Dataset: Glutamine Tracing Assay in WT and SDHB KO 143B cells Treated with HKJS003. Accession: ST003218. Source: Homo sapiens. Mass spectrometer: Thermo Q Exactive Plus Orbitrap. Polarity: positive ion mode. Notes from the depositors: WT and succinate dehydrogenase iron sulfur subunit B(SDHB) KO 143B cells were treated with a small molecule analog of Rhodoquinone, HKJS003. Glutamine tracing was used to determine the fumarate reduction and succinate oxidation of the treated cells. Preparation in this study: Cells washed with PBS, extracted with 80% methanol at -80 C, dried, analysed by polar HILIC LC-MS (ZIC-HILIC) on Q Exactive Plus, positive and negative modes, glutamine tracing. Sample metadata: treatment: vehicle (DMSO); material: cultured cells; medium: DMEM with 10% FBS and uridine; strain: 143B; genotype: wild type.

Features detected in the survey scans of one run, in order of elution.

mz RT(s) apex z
244.098 298 6.9e4 -
350.121 298 6.5e4 -
316.285 298 5.2e4 -
166.123 298 4.9e4 -
140.068 298 4.7e4 -
180.138 298 4.6e4 -
246.152 298 4.5e4 -
142.069 298 4.2e4 -
102.067 298 3.8e4 -
216.160 298 3.3e4 -
229.155 300 2.5e5 -
154.990 300 2.1e5 -
211.054 300 1.2e5 -
240.142 300 6.6e4 -
130.164 300 6.6e4 -
108.081 300 6.6e4 -
144.175 300 6.0e4 -
185.118 300 5.6e4 -
421.138 300 5.3e4 -
105.074 300 5.0e4 -
209.069 300 5.0e4 -
149.096 300 3.1e4 -
316.137 301 9.6e4 -
476.102 301 7.1e4 -
208.064 301 4.6e4 -
245.150 301 3.5e4 -
167.154 302 1.2e5 -
114.128 302 9.4e4 -
190.050 302 5.6e4 -
124.041 302 5.5e4 -
536.374 302 4.3e4 -
163.076 302 3.9e4 -
129.103 304 3.5e5 -
250.043 304 8.1e4 -
289.041 304 7.0e4 -
405.200 304 6.0e4 -
143.118 304 4.6e4 -
163.098 304 4.6e4 -
551.633 304 3.7e4 -
130.154 305 6.6e4 -
